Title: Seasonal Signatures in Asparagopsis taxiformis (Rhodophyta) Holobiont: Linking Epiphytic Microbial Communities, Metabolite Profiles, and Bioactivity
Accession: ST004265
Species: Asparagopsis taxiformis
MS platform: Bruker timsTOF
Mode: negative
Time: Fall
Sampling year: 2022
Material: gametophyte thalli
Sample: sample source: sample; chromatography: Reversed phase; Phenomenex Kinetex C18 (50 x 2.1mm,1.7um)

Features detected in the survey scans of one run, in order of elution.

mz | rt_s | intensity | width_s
479.3051 | 496 | 1.7e4 | 10
238.7540 | 496 | 1.6e4 | 9
240.7521 | 496 | 1.6e4 | 7
718.5755 | 496 | 1.3e4 | 7
726.5674 | 496 | 1.2e4 | 6
158.8453 | 496 | 1.2e4 | 9
662.6540 | 496 | 1.0e4 | 7
656.6593 | 496 | 1.0e4 | 7
253.2178 | 499 | 1.5e5 | 8
281.2491 | 501 | 1.3e4 | 17
291.1972 | 502 | 2.2e4 | 6
535.1697 | 504 | 2.3e4 | 8
499.1934 | 504 | 9.2e3 | 8
559.2144 | 504 | 8.9e3 | 8
439.3068 | 507 | 9.3e3 | 5
241.2177 | 509 | 1.1e5 | 8
414.9064 | 510 | 1.0e4 | 5
353.3067 | 511 | 2.7e4 | 8
279.2334 | 513 | 6.8e4 | 7
301.2176 | 513 | 1.2e4 | 12
802.4795 | 513 | 8.1e3 | 5
800.4811 | 513 | 7.6e3 | 7
738.5659 | 513 | 6.2e3 | 8
439.3068 | 521 | 1.3e4 | 10
484.3059 | 523 | 7.6e3 | 5
305.1978 | 526 | 6.1e4 | 34
267.2333 | 526 | 3.3e4 | 10
352.3222 | 526 | 1.9e4 | 8
412.3432 | 526 | 1.4e4 | 8
351.2908 | 526 | 1.4e4 | 8
690.2838 | 527 | 1.6e4 | 56
233.1913 | 532 | 8.4e3 | 6
554.8037 | 532 | 6.9e3 | 6
255.2333 | 537 | 1.3e6 | 8
585.5288 | 537 | 1.7e4 | 8
228.8332 | 540 | 1.4e4 | 23
516.2885 | 540 | 9.5e3 | 34
230.8312 | 540 | 6.7e3 | 150
680.3181 | 543 | 9.5e3 | 36
303.2335 | 547 | 2.2e4 | 10
281.2489 | 550 | 4.4e5 | 9
655.4215 | 550 | 8.8e4 | 7
691.3983 | 550 | 2.4e4 | 7
611.5441 | 550 | 6.5e3 | 7
295.2644 | 552 | 1.5e4 | 11
409.2650 | 552 | 1.2e4 | 71
442.2960 | 554 | 6.6e3 | 7
695.3118 | 556 | 4.3e5 | 6
681.2962 | 556 | 1.4e5 | 7
671.2679 | 556 | 1.4e4 | 7
447.1340 | 556 | 8.4e3 | 7
400.3255 | 556 | 6.5e3 | 7
269.2490 | 558 | 1.1e5 | 16
460.3467 | 558 | 1.5e4 | 7
446.3311 | 558 | 6.1e3 | 7
407.2656 | 559 | 1.1e5 | 66
467.2869 | 559 | 3.3e4 | 61
415.3066 | 559 | 2.1e4 | 9
172.9106 | 563 | 1.5e4 | 9
516.2114 | 563 | 7.5e3 | 5
453.2712 | 564 | 2.4e4 | 45
551.0973 | 566 | 8.1e3 | 9
553.0953 | 566 | 6.5e3 | 7
575.1420 | 566 | 6.4e3 | 7
443.2423 | 568 | 5.1e4 | 54
454.2736 | 570 | 8.3e3 | 39
658.2778 | 572 | 2.4e4 | 11
672.2940 | 572 | 1.6e4 | 11
242.1765 | 574 | 1.5e4 | 11
157.1235 | 580 | 9.1e3 | 11
295.2645 | 581 | 1.4e5 | 11
567.3904 | 581 | 1.2e4 | 9
339.3270 | 583 | 5.6e4 | 11
223.0283 | 583 | 7.0e3 | 8
686.3086 | 589 | 3.8e5 | 17
700.3241 | 589 | 2.6e5 | 17
516.2883 | 589 | 3.9e4 | 17
640.3031 | 589 | 3.2e4 | 17
676.2788 | 589 | 1.7e4 | 17
476.2757 | 589 | 1.7e4 | 17
496.2820 | 589 | 1.6e4 | 17
556.3008 | 589 | 1.3e4 | 15
680.3180 | 589 | 1.2e4 | 19
391.0211 | 589 | 8.7e3 | 15
666.3024 | 589 | 6.3e3 | 17
658.2774 | 591 | 3.6e4 | 11
672.2928 | 591 | 2.7e4 | 11
667.4214 | 591 | 9.4e3 | 6
405.0368 | 591 | 9.2e3 | 17
332.2971 | 591 | 8.9e3 | 17
473.2823 | 593 | 4.3e4 | 8
283.2645 | 595 | 6.5e5 | 8
613.5600 | 595 | 1.7e4 | 9
309.2799 | 602 | 8.7e3 | 9
367.3584 | 608 | 6.7e3 | 21
585.1987 | 609 | 9.0e3 | 7
720.2958 | 611 | 7.7e3 | 9
451.2935 | 613 | 1.2e4 | 117
375.2939 | 615 | 9.3e4 | 78
405.2865 | 615 | 9.1e3 | 67
547.4224 | 617 | 9.2e3 | 92
389.3095 | 619 | 2.4e5 | 77
377.2950 | 621 | 6.1e3 | 77
686.3093 | 623 | 1.9e5 | 17
700.3249 | 623 | 1.2e5 | 17
376.2967 | 623 | 2.6e4 | 82
655.4234 | 625 | 7.3e3 | 13
297.2804 | 626 | 6.4e3 | 9
663.4880 | 628 | 6.9e3 | 97
519.3910 | 630 | 3.0e5 | 110
759.5253 | 632 | 8.3e3 | 13
329.2887 | 634 | 1.0e5 | 52
449.2948 | 634 | 5.6e4 | 115
668.3184 | 634 | 1.4e4 | 11
682.3335 | 634 | 1.1e4 | 17
521.3921 | 639 | 3.9e4 | 113
326.2708 | 641 | 2.7e4 | 11
112.9857 | 641 | 2.5e4 | 105
450.2966 | 641 | 2.1e4 | 116
130.9443 | 641 | 1.1e4 | 41
282.2811 | 641 | 6.4e3 | 18
162.9828 | 647 | 1.5e4 | 7
623.4537 | 648 | 1.5e4 | 13
336.3276 | 650 | 6.7e4 | 7
396.3487 | 650 | 1.9e4 | 7
718.3154 | 652 | 4.0e6 | 15
312.2914 | 652 | 8.5e5 | 17
694.2710 | 652 | 5.7e5 | 13
423.0278 | 652 | 1.6e5 | 17
598.2758 | 652 | 4.8e4 | 13
578.2696 | 652 | 2.0e4 | 13
638.2883 | 652 | 1.6e4 | 13
718.5963 | 652 | 1.3e4 | 13
719.5511 | 652 | 1.2e4 | 17
731.4507 | 652 | 8.8e3 | 13
718.6996 | 652 | 7.9e3 | 13
935.4149 | 652 | 7.8e3 | 11
717.4372 | 652 | 7.0e3 | 11
719.7184 | 652 | 6.9e3 | 15
718.8962 | 652 | 6.8e3 | 13
737.4710 | 652 | 6.6e3 | 32
719.6788 | 652 | 6.5e3 | 17
719.6448 | 652 | 6.5e3 | 13
718.8658 | 652 | 6.4e3 | 15
718.7631 | 652 | 6.4e3 | 17
718.9392 | 652 | 6.3e3 | 22
704.2998 | 654 | 1.9e6 | 15
701.5944 | 654 | 3.9e5 | 39
473.3855 | 654 | 3.6e5 | 62
687.5789 | 654 | 3.3e5 | 82
533.4068 | 654 | 2.6e5 | 54
617.4828 | 654 | 1.1e5 | 77
641.5736 | 654 | 1.0e5 | 30
533.3525 | 654 | 8.1e4 | 30
654.3031 | 654 | 5.3e4 | 9
593.3741 | 654 | 3.9e4 | 38
785.6699 | 654 | 3.7e4 | 57
409.0121 | 654 | 3.3e4 | 17
579.3581 | 654 | 3.2e4 | 82
484.3061 | 654 | 2.7e4 | 9
658.2935 | 654 | 2.6e4 | 15
787.5579 | 654 | 1.8e4 | 11
715.6101 | 654 | 1.5e4 | 74
677.4496 | 654 | 1.3e4 | 29
680.6205 | 654 | 1.3e4 | 21
194.9062 | 654 | 1.3e4 | 20
705.5866 | 654 | 1.2e4 | 24
773.5420 | 654 | 1.1e4 | 11
729.6260 | 654 | 1.0e4 | 37
949.4297 | 654 | 9.5e3 | 15
417.3410 | 654 | 8.8e3 | 81
726.6260 | 654 | 8.6e3 | 19
821.6467 | 654 | 8.5e3 | 25
569.3293 | 654 | 7.8e3 | 22
831.6754 | 654 | 7.7e3 | 87
718.7230 | 654 | 7.6e3 | 17
879.5880 | 654 | 7.6e3 | 11
719.1136 | 654 | 7.6e3 | 13
597.3684 | 654 | 6.9e3 | 27
719.0697 | 654 | 6.8e3 | 15
740.6411 | 654 | 6.8e3 | 21
718.6573 | 654 | 6.6e3 | 15
865.5715 | 654 | 6.6e3 | 9
718.9607 | 654 | 6.3e3 | 15
719.5132 | 654 | 6.2e3 | 17
677.5502 | 656 | 2.1e5 | 24
509.3623 | 656 | 1.9e5 | 34
239.0781 | 656 | 4.4e4 | 67
587.3400 | 656 | 3.2e4 | 29
551.3633 | 656 | 3.0e4 | 27
653.4593 | 656 | 2.8e4 | 27
611.3300 | 656 | 1.1e4 | 41
721.4991 | 656 | 6.7e3 | 21
719.7422 | 656 | 6.2e3 | 17
835.5577 | 658 | 3.2e4 | 11
821.5428 | 658 | 2.1e4 | 11
365.1646 | 658 | 1.9e4 | 64
811.5130 | 658 | 9.3e3 | 8
662.3275 | 660 | 1.5e4 | 9
668.3186 | 660 | 1.1e4 | 11
655.4235 | 660 | 6.6e3 | 10
509.2617 | 660 | 6.2e3 | 112
915.5989 | 662 | 2.9e5 | 7
961.6040 | 662 | 5.5e4 | 7
951.5753 | 662 | 4.4e4 | 7
648.3122 | 662 | 1.4e4 | 11
913.5831 | 662 | 1.1e4 | 5
493.3905 | 662 | 1.1e4 | 9
311.2958 | 663 | 2.0e4 | 10
380.7145 | 663 | 8.9e3 | 49
116.9286 | 665 | 9.9e5 | 43
529.4630 | 665 | 5.8e4 | 30
158.9393 | 665 | 9.0e3 | 42
115.9208 | 665 | 6.4e3 | 63
117.9288 | 666 | 1.1e5 | 43
100.9337 | 666 | 3.1e4 | 71
337.3116 | 666 | 2.7e4 | 8
114.9342 | 668 | 5.0e4 | 43
130.9443 | 668 | 1.3e4 | 36
161.1005 | 668 | 7.7e3 | 54
353.3428 | 670 | 3.3e4 | 11
623.4533 | 670 | 1.9e4 | 10
575.4317 | 670 | 1.1e4 | 10
100.9262 | 670 | 7.4e3 | 42
434.3088 | 671 | 2.7e4 | 7
364.3224 | 672 | 7.1e3 | 5
282.2808 | 677 | 5.1e4 | 9
672.2741 | 677 | 1.0e4 | 9
460.3436 | 677 | 8.2e3 | 8
686.3093 | 679 | 2.6e5 | 10
700.3249 | 679 | 1.5e5 | 10
676.2794 | 679 | 1.5e4 | 11
640.3031 | 679 | 9.5e3 | 10
516.2887 | 680 | 1.1e4 | 11
497.3412 | 687 | 6.9e3 | 8
198.8977 | 691 | 1.3e4 | 38
196.9022 | 694 | 8.8e3 | 72
236.9166 | 695 | 1.1e4 | 22
238.9124 | 695 | 8.3e3 | 23
118.9247 | 701 | 4.2e4 | 14
200.8933 | 701 | 3.8e4 | 14
122.9697 | 701 | 2.4e4 | 11
216.8543 | 701 | 1.5e4 | 44
178.9454 | 701 | 6.2e3 | 18
278.8717 | 702 | 1.3e4 | 19
201.8933 | 702 | 6.6e3 | 15
276.8752 | 703 | 4.6e4 | 19
134.8948 | 704 | 1.2e5 | 23
136.8920 | 704 | 4.1e4 | 23
135.8950 | 704 | 1.4e4 | 19
256.8470 | 704 | 6.5e3 | 18
226.8308 | 706 | 1.0e4 | 29
277.8752 | 706 | 9.8e3 | 18
132.9004 | 706 | 6.8e3 | 20
244.8754 | 724 | 8.1e3 | 50
195.9063 | 726 | 8.7e3 | 67
194.9062 | 727 | 4.9e4 | 74
334.8970 | 733 | 2.4e4 | 39
400.8688 | 733 | 2.3e4 | 31
206.9504 | 734 | 1.4e4 | 47
506.8332 | 734 | 7.8e3 | 30
440.8612 | 735 | 1.1e4 | 32
228.9324 | 736 | 1.7e4 | 52
188.9397 | 737 | 2.4e4 | 59
294.9044 | 737 | 1.6e4 | 42
312.9149 | 737 | 9.6e3 | 44
100.9859 | 741 | 6.7e3 | 53
144.9757 | 744 | 6.4e3 | 53
400.8684 | 816 | 8.1e3 | 35
239.0780 | 823 | 3.4e4 | 10
293.1763 | 825 | 4.9e4 | 6
236.1057 | 825 | 1.7e4 | 6
221.1547 | 825 | 1.0e4 | 6
261.0601 | 825 | 8.5e3 | 10
244.8751 | 831 | 7.5e3 | 43
235.1218 | 837 | 1.0e4 | 6
221.1548 | 837 | 6.8e3 | 7
365.1644 | 861 | 9.4e3 | 33
305.1979 | 865 | 2.6e4 | 37
533.4069 | 865 | 6.9e3 | 29
467.2870 | 865 | 6.2e3 | 36
329.2888 | 866 | 1.6e4 | 33
509.3623 | 866 | 6.9e3 | 25
407.2658 | 870 | 2.6e4 | 37
473.3857 | 870 | 1.1e4 | 33
718.3151 | 870 | 1.1e4 | 34
443.2426 | 870 | 1.0e4 | 27
389.3096 | 871 | 1.5e4 | 35
205.1600 | 878 | 4.6e4 | 7
690.2841 | 879 | 7.6e3 | 31
134.8948 | 881 | 1.3e4 | 49
227.2020 | 885 | 2.1e4 | 6
